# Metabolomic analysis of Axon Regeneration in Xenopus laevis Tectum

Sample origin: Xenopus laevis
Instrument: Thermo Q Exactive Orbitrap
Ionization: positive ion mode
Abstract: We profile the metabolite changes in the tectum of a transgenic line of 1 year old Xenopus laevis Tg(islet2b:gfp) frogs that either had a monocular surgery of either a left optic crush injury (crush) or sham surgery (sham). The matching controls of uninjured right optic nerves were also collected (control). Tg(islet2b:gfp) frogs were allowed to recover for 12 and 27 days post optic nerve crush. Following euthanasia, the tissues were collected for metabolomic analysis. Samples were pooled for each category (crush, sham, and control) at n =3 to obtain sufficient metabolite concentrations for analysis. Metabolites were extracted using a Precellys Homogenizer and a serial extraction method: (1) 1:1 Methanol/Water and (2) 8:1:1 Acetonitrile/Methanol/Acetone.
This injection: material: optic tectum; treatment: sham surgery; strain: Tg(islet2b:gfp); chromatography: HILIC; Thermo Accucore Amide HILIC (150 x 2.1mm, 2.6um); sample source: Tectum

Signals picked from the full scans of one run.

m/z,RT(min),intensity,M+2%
259.282,1.67,6.4e4,-
484.167,1.67,6.4e4,-
558.346,1.67,6.1e4,-
733.554,1.67,5.7e4,-
286.292,1.67,5.7e4,-
114.111,1.67,5.4e4,-
796.539,1.67,5.4e4,-
129.138,1.67,5.0e4,-
709.490,1.67,4.9e4,-
369.350,1.70,2.8e5,-
400.304,1.70,2.5e5,-
83.056,1.70,2.4e5,-
798.643,1.70,1.8e5,-
567.347,1.70,1.3e5,-
356.278,1.70,1.1e5,-
516.300,1.70,1.1e5,-
604.352,1.70,8.9e4,-
172.169,1.70,8.3e4,-
656.392,1.70,7.0e4,-
474.268,1.70,6.4e4,-
186.185,1.70,5.8e4,-
514.321,1.70,5.7e4,-
364.341,1.70,5.6e4,-
128.107,1.70,5.3e4,-
155.154,1.70,4.8e4,-
349.328,1.70,4.4e4,-
182.103,1.70,4.3e4,-
178.122,1.70,4.2e4,-
418.270,1.70,4.1e4,-
165.112,1.70,3.9e4,-
148.096,1.72,2.5e5,-
328.138,1.72,2.2e5,-
168.065,1.72,2.2e5,-
284.322,1.72,2.1e5,-
277.077,1.72,2.0e5,-
210.133,1.72,1.5e5,-
510.362,1.72,7.5e4,-
186.148,1.72,5.4e4,-
156.113,1.72,4.5e4,-
194.146,1.74,4.0e4,-
162.076,1.76,4.5e4,-
249.188,1.76,3.0e4,-
106.086,1.77,2.4e5,-
199.001,1.77,9.4e4,-
196.003,1.79,1.2e5,-
164.143,1.79,4.2e4,-
115.095,1.82,4.6e4,-
421.334,1.84,3.9e4,-
248.185,1.86,2.2e5,-
83.047,1.86,5.4e4,-
173.117,1.86,4.7e4,-
135.079,1.88,3.2e4,-
564.357,1.89,3.3e5,-
330.226,1.89,2.1e5,-
462.240,1.89,1.8e5,-
139.050,1.89,1.6e5,-
281.099,1.89,1.2e5,-
126.110,1.89,1.1e5,-
347.129,1.89,5.6e4,-
692.404,1.89,5.2e4,-
209.121,1.89,5.0e4,-
131.081,1.89,4.5e4,-
174.148,1.89,4.1e4,-
168.113,1.89,3.7e4,-
175.132,1.89,3.4e4,-
122.071,1.91,6.7e4,-
141.113,1.91,6.6e4,-
648.378,1.91,5.5e4,-
234.133,1.91,4.6e4,-
796.538,1.91,4.3e4,-
516.388,1.91,4.1e4,-
172.133,1.91,3.8e4,-
76.076,1.91,3.5e4,-
115.075,1.93,5.2e4,-
284.322,1.95,2.1e5,-
565.360,1.95,8.5e4,-
463.244,1.95,5.5e4,-
342.211,1.95,4.2e4,-
108.057,1.96,8.7e4,-
318.217,1.96,4.8e4,-
180.087,1.98,3.0e5,-
462.296,1.98,7.4e4,-
172.169,1.98,6.2e4,-
484.167,1.98,5.0e4,-
378.356,1.98,4.7e4,-
124.112,1.98,4.7e4,-
344.326,1.98,4.6e4,-
150.058,1.98,4.4e4,-
164.040,1.98,4.2e4,-
164.107,1.98,3.0e4,-
322.134,2.00,7.5e4,-
743.450,2.00,4.2e4,-
436.262,2.02,7.4e4,-
279.235,2.02,4.7e4,-
231.158,2.02,4.3e4,-
608.383,2.03,1.9e5,-
358.257,2.03,1.0e5,-
102.066,2.03,5.1e4,-
704.544,2.03,5.0e4,-
653.412,2.03,4.3e4,-
83.056,2.05,2.1e5,-
337.145,2.05,7.4e4,-
182.138,2.05,5.8e4,-
87.100,2.07,2.5e5,-
319.294,2.07,2.1e5,-
284.341,2.07,8.6e4,-
409.182,2.07,8.0e4,-
117.102,2.07,7.7e4,-
506.323,2.07,6.6e4,-
508.580,2.07,5.5e4,-
368.288,2.07,5.1e4,-
387.086,2.07,5.1e4,-
274.273,2.07,4.1e4,-
186.148,2.07,4.1e4,-
131.081,2.07,4.1e4,-
372.357,2.07,3.9e4,-
174.112,2.09,3.9e4,-
75.094,2.10,5.4e4,-
82.054,2.10,3.4e4,-
178.122,2.12,4.8e4,-
296.242,2.14,2.7e5,-
95.062,2.14,7.4e4,-
125.071,2.16,7.7e4,-
252.180,2.16,7.1e4,-
772.590,2.16,5.1e4,-
87.711,2.16,5.0e4,-
128.107,2.16,4.9e4,-
384.309,2.16,4.3e4,-
516.388,2.16,4.0e4,-
215.125,2.17,3.0e5,-
414.146,2.17,2.4e5,-
536.611,2.17,1.0e5,-
336.273,2.17,9.5e4,-
241.183,2.17,8.5e4,-
271.115,2.17,8.1e4,-
418.270,2.17,5.4e4,-
318.217,2.17,5.1e4,-
315.141,2.17,4.8e4,-
137.058,2.19,4.3e5,-
206.102,2.19,2.5e5,-
190.107,2.19,1.6e5,-
298.185,2.19,1.2e5,-
217.077,2.19,1.0e5,-
696.435,2.19,1.0e5,-
307.092,2.19,6.3e4,-
401.308,2.19,6.0e4,-
155.154,2.19,5.5e4,-
242.247,2.19,5.0e4,-
761.585,2.19,5.0e4,-
387.086,2.19,4.9e4,-
435.269,2.19,4.1e4,-
119.144,2.21,3.6e4,-
320.288,2.23,3.3e5,-
282.315,2.23,2.9e5,-
318.278,2.23,2.1e5,-
366.291,2.23,1.9e5,-
320.294,2.23,1.7e5,-
652.409,2.23,1.4e5,-
108.057,2.23,1.4e5,-
334.286,2.23,1.3e5,-
550.264,2.23,1.2e5,-
296.294,2.23,1.2e5,-
362.368,2.23,1.1e5,-
144.138,2.23,1.1e5,-
460.253,2.23,1.0e5,-
382.366,2.23,8.4e4,-
472.362,2.23,8.1e4,-
326.216,2.23,7.8e4,-
158.117,2.23,7.3e4,-
313.197,2.23,6.0e4,-
468.388,2.23,5.2e4,-
200.200,2.23,5.2e4,-
798.505,2.23,5.2e4,-
119.090,2.23,5.1e4,-
362.304,2.23,5.1e4,-
126.127,2.23,5.1e4,-
279.084,2.23,4.9e4,-
212.200,2.23,4.7e4,-
796.538,2.23,4.4e4,-
140.126,2.23,4.4e4,-
328.320,2.23,4.3e4,-
79.990,2.24,3.7e5,-
105.110,2.24,3.3e5,-
255.156,2.24,1.6e5,-
172.169,2.24,9.7e4,-
91.054,2.24,8.9e4,-
321.130,2.24,8.8e4,-
106.046,2.24,8.6e4,-
428.336,2.24,7.5e4,-
200.164,2.24,7.3e4,-
160.133,2.24,7.0e4,-
733.554,2.24,4.5e4,-
124.076,2.26,6.7e4,-
211.173,2.26,5.8e4,-
238.200,2.28,6.7e4,-
101.107,2.30,1.2e5,-
115.087,2.30,7.4e4,-
157.133,2.30,6.1e4,-
110.055,2.30,5.9e4,-
302.283,2.30,5.9e4,-
